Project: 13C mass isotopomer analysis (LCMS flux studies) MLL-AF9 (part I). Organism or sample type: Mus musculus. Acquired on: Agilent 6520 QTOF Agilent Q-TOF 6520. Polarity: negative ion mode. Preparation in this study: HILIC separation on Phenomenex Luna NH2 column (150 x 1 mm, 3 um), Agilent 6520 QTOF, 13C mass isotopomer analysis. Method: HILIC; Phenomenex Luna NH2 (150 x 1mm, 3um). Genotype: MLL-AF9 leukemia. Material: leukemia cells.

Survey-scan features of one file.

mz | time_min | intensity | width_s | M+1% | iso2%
235.180 | 0.17 | 1.9e3 | 82 | - | -
800.527 | 0.19 | 1.3e3 | 6 | - | -
368.246 | 0.29 | 1.7e3 | 11 | - | -
466.149 | 0.37 | 1.8e3 | 22 | - | -
833.606 | 0.37 | 1.4e3 | 82 | - | -
647.465 | 0.49 | 2.0e3 | 67 | - | -
769.554 | 0.49 | 1.8e3 | 74 | - | -
824.592 | 0.49 | 1.7e3 | 72 | - | -
800.505 | 0.50 | 1.6e3 | 19 | - | -
130.991 | 0.52 | 1.4e3 | 16 | - | -
755.555 | 0.54 | 1.7e3 | 60 | - | -
669.612 | 0.59 | 2.0e3 | 11 | - | -
703.512 | 0.67 | 1.3e3 | 8 | - | -
261.058 | 0.72 | 1.7e3 | 9 | - | -
345.092 | 0.74 | 2.2e3 | 17 | - | -
289.059 | 0.74 | 2.2e3 | 56 | - | -
795.628 | 0.74 | 1.7e3 | 55 | - | -
407.153 | 0.75 | 1.2e3 | 19 | - | -
479.172 | 0.80 | 1.3e3 | 50 | - | -
271.098 | 0.84 | 2.2e3 | 10 | - | -
580.074 | 0.84 | 1.4e3 | 14 | - | -
345.087 | 0.85 | 2.5e3 | 5 | - | -
443.233 | 0.94 | 2.3e3 | 17 | - | -
794.560 | 0.97 | 1.4e3 | 88 | - | -
311.166 | 0.99 | 1.3e3 | 47 | - | -
388.134 | 1.00 | 1.4e3 | 14 | - | -
865.587 | 1.00 | 1.4e3 | 32 | 66 | -
516.151 | 1.04 | 1.3e3 | 35 | - | -
331.101 | 1.07 | 1.4e3 | 49 | - | -
345.090 | 1.09 | 2.4e3 | 23 | - | -
393.275 | 1.09 | 1.3e3 | 11 | - | -
717.529 | 1.10 | 1.4e3 | 27 | - | -
329.094 | 1.12 | 1.7e3 | 12 | - | -
466.150 | 1.15 | 1.9e3 | 26 | - | -
327.031 | 1.19 | 3.5e3 | 61 | - | -
388.130 | 1.20 | 1.6e3 | 65 | - | -
773.155 | 1.20 | 1.5e3 | 74 | - | -
261.055 | 1.24 | 1.8e3 | 66 | - | -
653.546 | 1.27 | 1.6e3 | 30 | - | -
329.091 | 1.30 | 2.1e3 | 14 | - | -
345.094 | 1.30 | 2.0e3 | 13 | - | -
443.233 | 1.32 | 2.3e3 | 15 | - | -
795.617 | 1.32 | 1.3e3 | 10 | 74 | -
669.607 | 1.34 | 2.5e3 | 36 | - | -
393.279 | 1.34 | 1.4e3 | 23 | - | -
465.154 | 1.35 | 4.7e3 | 23 | - | -
634.505 | 1.35 | 1.3e3 | 26 | - | -
635.501 | 1.37 | 1.5e3 | 51 | - | -
801.506 | 1.37 | 1.2e3 | 60 | - | -
663.534 | 1.39 | 1.6e3 | 59 | - | -
389.307 | 1.40 | 1.7e3 | 45 | 23 | -
703.518 | 1.40 | 1.5e3 | 68 | - | -
752.552 | 1.42 | 3.1e3 | 39 | - | -
800.502 | 1.42 | 2.7e3 | 57 | - | -
667.598 | 1.42 | 2.3e3 | 41 | - | -
816.589 | 1.44 | 1.2e3 | 39 | - | -
652.542 | 1.45 | 4.9e3 | 26 | 51 | 50
676.501 | 1.45 | 1.8e3 | 9 | - | -
359.114 | 1.45 | 1.5e3 | 34 | - | -
677.535 | 1.47 | 2.9e3 | 22 | 63 | -
466.155 | 1.47 | 1.9e3 | 6 | - | -
393.276 | 1.47 | 1.4e3 | 10 | - | -
670.613 | 1.49 | 4.2e3 | 41 | - | -
671.267 | 1.49 | 3.2e3 | 6 | - | -
271.099 | 1.49 | 2.7e3 | 30 | - | -
726.543 | 1.49 | 2.0e3 | 25 | 64 | -
687.602 | 1.49 | 1.9e3 | 87 | 50 | -
580.078 | 1.49 | 1.5e3 | 20 | - | -
672.606 | 1.49 | 1.3e3 | 21 | - | -
831.623 | 1.50 | 2.0e3 | 29 | - | -
673.261 | 1.50 | 1.5e3 | 4 | - | -
599.524 | 1.50 | 1.3e3 | 15 | - | -
407.255 | 1.52 | 5.3e3 | 5 | 20 | -
473.217 | 1.52 | 4.4e3 | 6 | - | -
421.142 | 1.52 | 3.7e3 | 7 | - | -
409.261 | 1.52 | 2.9e3 | 6 | - | -
431.298 | 1.52 | 1.7e3 | 6 | - | -
276.048 | 1.55 | 2.8e3 | 8 | - | -
261.056 | 1.55 | 2.1e3 | 8 | - | -
306.074 | 1.55 | 1.9e3 | 11 | - | -
330.081 | 1.57 | 3.3e3 | 10 | - | -
288.068 | 1.57 | 2.7e3 | 13 | - | -
372.134 | 1.57 | 2.4e3 | 12 | - | -
160.841 | 1.57 | 2.4e3 | 13 | - | -
424.101 | 1.57 | 2.2e3 | 11 | - | -
486.247 | 1.57 | 1.9e3 | 12 | - | -
215.031 | 1.57 | 1.5e3 | 11 | - | -
312.907 | 1.59 | 5.8e3 | 9 | - | -
331.103 | 1.59 | 5.6e3 | 10 | - | -
329.092 | 1.59 | 4.1e3 | 10 | - | -
317.095 | 1.59 | 3.0e3 | 9 | - | -
389.125 | 1.59 | 2.8e3 | 11 | - | -
356.993 | 1.59 | 2.0e3 | 10 | 32 | -
332.098 | 1.59 | 1.8e3 | 6 | - | -
173.956 | 1.59 | 1.6e3 | 11 | - | -
290.067 | 1.59 | 1.4e3 | 6 | - | -
500.240 | 1.59 | 1.4e3 | 9 | - | -
255.820 | 1.59 | 1.3e3 | 12 | - | -
543.278 | 1.59 | 1.3e3 | 13 | - | -
198.952 | 1.59 | 1.3e3 | 34 | - | -
329.922 | 1.59 | 1.2e3 | 6 | - | -
333.104 | 1.60 | 2.3e3 | 6 | - | -
303.078 | 1.60 | 2.1e3 | 9 | - | -
304.064 | 1.60 | 2.0e3 | 9 | - | -
503.269 | 1.60 | 1.9e3 | 22 | - | -
196.901 | 1.60 | 1.8e3 | 11 | - | -
502.247 | 1.60 | 1.8e3 | 9 | - | -
450.102 | 1.60 | 1.8e3 | 8 | - | -
374.139 | 1.60 | 1.8e3 | 10 | - | -
364.886 | 1.60 | 1.8e3 | 8 | - | -
174.953 | 1.60 | 1.8e3 | 6 | - | -
209.932 | 1.60 | 1.6e3 | 11 | - | -
648.283 | 1.60 | 1.4e3 | 8 | - | -
263.052 | 1.60 | 1.3e3 | 9 | - | -
663.343 | 1.60 | 1.3e3 | 17 | - | -
360.141 | 1.60 | 1.3e3 | 8 | - | -
330.918 | 1.62 | 5.7e3 | 9 | - | -
144.868 | 1.62 | 5.0e3 | 13 | - | -
257.923 | 1.62 | 4.1e3 | 8 | - | -
234.923 | 1.62 | 3.1e3 | 10 | - | -
141.016 | 1.62 | 3.0e3 | 18 | - | -
136.936 | 1.62 | 2.7e3 | 11 | - | -
332.915 | 1.62 | 2.6e3 | 10 | - | -
292.891 | 1.62 | 2.4e3 | 9 | - | -
276.930 | 1.62 | 2.3e3 | 10 | - | -
214.914 | 1.62 | 2.3e3 | 8 | - | -
529.285 | 1.62 | 2.1e3 | 23 | 39 | 72
431.175 | 1.62 | 2.0e3 | 15 | - | -
159.844 | 1.62 | 2.0e3 | 11 | - | -
128.893 | 1.62 | 1.9e3 | 7 | - | -
425.090 | 1.62 | 1.8e3 | 11 | - | -
270.939 | 1.62 | 1.8e3 | 8 | - | -
310.900 | 1.62 | 1.6e3 | 5 | - | -
196.904 | 1.62 | 1.6e3 | 7 | - | -
634.246 | 1.64 | 6.1e3 | 11 | 34 | 46
146.866 | 1.64 | 5.9e3 | 11 | - | -
234.921 | 1.64 | 3.9e3 | 10 | - | -
233.923 | 1.64 | 3.8e3 | 9 | - | -
336.898 | 1.64 | 3.6e3 | 9 | - | -
470.255 | 1.64 | 3.2e3 | 16 | - | -
162.838 | 1.64 | 2.6e3 | 11 | - | -
134.893 | 1.64 | 2.5e3 | 10 | - | -
161.841 | 1.64 | 2.4e3 | 9 | - | -
130.889 | 1.64 | 2.3e3 | 6 | - | -
314.904 | 1.64 | 2.3e3 | 9 | - | -
670.223 | 1.64 | 2.3e3 | 10 | - | -
148.862 | 1.64 | 2.2e3 | 12 | - | -
195.032 | 1.64 | 2.0e3 | 10 | - | -
415.175 | 1.64 | 1.9e3 | 11 | - | -
311.910 | 1.64 | 1.5e3 | 10 | - | -
527.274 | 1.64 | 1.4e3 | 14 | - | -
219.842 | 1.64 | 1.3e3 | 6 | - | -
192.957 | 1.65 | 3.7e3 | 12 | - | -
618.234 | 1.65 | 3.3e3 | 14 | - | -
197.807 | 1.65 | 2.1e3 | 16 | - | -
489.272 | 1.65 | 1.9e3 | 13 | - | -
458.219 | 1.65 | 1.6e3 | 11 | - | -
640.281 | 1.67 | 1.7e3 | 14 | 43 | -
195.810 | 1.67 | 1.5e3 | 18 | - | -
199.803 | 1.67 | 1.3e3 | 10 | - | -
617.237 | 1.69 | 2.5e3 | 16 | - | -
599.225 | 1.69 | 2.1e3 | 5 | - | -
538.257 | 1.70 | 4.6e3 | 6 | - | -
511.230 | 1.70 | 2.5e3 | 5 | - | -
487.280 | 1.72 | 3.1e3 | 18 | - | -
648.264 | 1.72 | 2.1e3 | 7 | - | -
501.263 | 1.74 | 2.2e3 | 16 | - | -
444.235 | 1.74 | 1.4e3 | 12 | - | -
723.594 | 1.75 | 3.9e3 | 15 | 52 | -
472.251 | 1.75 | 2.3e3 | 22 | - | -
496.255 | 1.75 | 1.6e3 | 10 | - | -
343.169 | 1.77 | 3.0e3 | 15 | - | -
697.325 | 1.77 | 1.9e3 | 16 | - | -
527.283 | 1.77 | 1.6e3 | 13 | - | -
469.216 | 1.77 | 1.6e3 | 14 | - | -
459.326 | 1.77 | 1.5e3 | 7 | - | -
509.355 | 1.77 | 1.4e3 | 6 | - | -
665.314 | 1.77 | 1.4e3 | 22 | - | -
661.367 | 1.77 | 1.4e3 | 23 | - | -
463.318 | 1.79 | 2.2e3 | 7 | - | -
438.290 | 1.79 | 2.1e3 | 6 | - | -
513.294 | 1.79 | 2.0e3 | 17 | - | -
441.279 | 1.79 | 1.9e3 | 8 | - | -
459.218 | 1.79 | 1.4e3 | 16 | - | -
374.247 | 1.80 | 3.0e3 | 15 | - | -
221.153 | 1.80 | 2.1e3 | 19 | - | -
271.101 | 1.80 | 1.8e3 | 18 | - | -
465.302 | 1.82 | 4.2e3 | 24 | 36 | -
607.287 | 1.82 | 4.1e3 | 18 | 44 | -
61.018 | 1.82 | 2.7e3 | 21 | - | -
515.339 | 1.82 | 2.2e3 | 27 | - | -
621.317 | 1.82 | 1.6e3 | 17 | - | -
242.175 | 1.82 | 1.3e3 | 14 | - | -
422.146 | 1.84 | 4.9e3 | 28 | - | -
410.261 | 1.84 | 4.3e3 | 8 | - | -
519.109 | 1.84 | 3.6e3 | 18 | - | -
533.388 | 1.84 | 2.7e3 | 10 | - | -
451.317 | 1.84 | 2.4e3 | 12 | - | -
313.089 | 1.84 | 2.3e3 | 11 | - | -
297.244 | 1.84 | 2.2e3 | 13 | - | -
